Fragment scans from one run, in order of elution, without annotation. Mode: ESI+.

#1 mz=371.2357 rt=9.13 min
371.2410	999
369.3917	68
369.3020	102
329.1495	76
309.1259	89
301.1597	97
257.2234	97
257.1915	68
233.9087	72
229.0277	135

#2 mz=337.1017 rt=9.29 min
337.1016	999
335.1898	189
335.1607	130
311.2137	35
293.1961	189
223.2074	154
221.9447	35

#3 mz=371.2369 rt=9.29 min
371.2369	999
367.3361	61
355.2988	116
345.1878	156
329.1847	320
295.2149	116
107.0859	190

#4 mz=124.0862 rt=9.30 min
124.1136	161
124.0856	999
124.0573	196
123.0914	377

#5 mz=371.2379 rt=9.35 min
371.2379	999
369.2892	133
349.2587	44
329.1938	200
101.0608	178

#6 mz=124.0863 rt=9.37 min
124.0846	999
123.9628	250
123.0974	250
123.0819	204

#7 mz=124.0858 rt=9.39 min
124.0854	999
124.0271	204

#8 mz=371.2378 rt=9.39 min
371.2376	999
369.4271	106
369.2893	111
369.1898	111
368.2911	74
353.2149	122
349.0094	85
329.1889	275
218.0164	143
213.1102	127

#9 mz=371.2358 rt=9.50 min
369.2933	628
357.4270	343
329.1904	885
253.9709	542
235.1238	742
165.0201	599
107.0819	999

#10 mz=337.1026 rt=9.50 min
337.1006	999
335.2011	112
278.1419	179
268.1597	112
197.0823	86
185.9629	232
164.9050	205

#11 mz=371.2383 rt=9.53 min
371.2404	999
338.2233	85
330.0220	35
329.1905	144
329.1543	139
329.0749	109
254.2439	104

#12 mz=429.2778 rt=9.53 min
429.2820	999
427.3593	105
427.3264	145
427.2912	185
389.0454	48
387.2289	137
369.2589	161
347.0035	153
289.1933	169
140.0143	48
99.0708	185

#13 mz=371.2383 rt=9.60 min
371.2381	999
366.2802	55
356.7949	94
334.3851	67
330.2031	150
329.2045	105
326.0042	55
315.1472	144
269.1423	100

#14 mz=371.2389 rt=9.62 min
371.2361	999
367.3253	80
331.2099	134
329.1942	89
268.1240	154

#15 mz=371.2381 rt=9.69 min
371.2352	999
369.3511	145
369.3167	108
369.2477	89
369.1865	80
355.3108	94
351.1338	122
330.1888	89
329.1889	89
327.2065	122
197.9697	127
165.0842	98

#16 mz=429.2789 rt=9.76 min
429.2777	999
427.3433	107
427.3007	87
410.2841	102
387.2286	148
271.1457	66
265.1390	122

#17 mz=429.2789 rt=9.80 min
429.2799	999
388.2372	135
387.2357	151
361.1721	119
339.0703	135
208.9074	103
203.1137	151
193.0939	103
158.9628	246

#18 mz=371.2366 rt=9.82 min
371.2394	999
369.4279	157
369.2901	173
330.1962	223
329.1909	124
329.1259	91
311.1091	157
309.2082	140
188.7983	50
103.0103	182

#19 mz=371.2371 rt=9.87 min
371.2393	999
369.4164	128
337.0602	145
329.1879	174
328.8442	75
303.0133	110
291.1919	168
233.0706	122
205.0455	122

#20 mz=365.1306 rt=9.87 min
365.1351	999
363.1961	130
363.1602	138
350.2577	109
349.2650	166
344.7929	123
249.1545	109
226.9486	138
193.1437	109
180.9865	181
158.9603	159
157.1252	123
115.0753	217
107.9638	239

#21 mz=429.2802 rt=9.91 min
429.2829	999
427.3025	62
427.2448	82
427.1913	75
424.0196	62
388.2452	56
387.2413	56
369.2673	29
361.2367	62
348.1180	20
346.2219	72
336.3257	56
150.0328	20
146.9340	46

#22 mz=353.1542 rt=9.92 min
353.1555	999
351.2018	185
351.1043	194
186.9477	259
173.1432	157
109.0695	324
103.0730	278

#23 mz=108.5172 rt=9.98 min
107.0163	999
106.0115	749
101.0155	774
98.0083	649
97.9566	724
95.0011	874
89.0078	774
88.0054	699
83.9963	799

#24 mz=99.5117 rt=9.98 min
98.0032	485
97.9547	362
97.0278	311
97.0097	999
94.9467	232
91.0056	253
89.0003	224
88.0036	470
80.9957	246
80.0023	239
79.0026	203

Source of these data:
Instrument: maXis
Method: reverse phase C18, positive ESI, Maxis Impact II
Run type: blank
Title: Lululemon clothes study
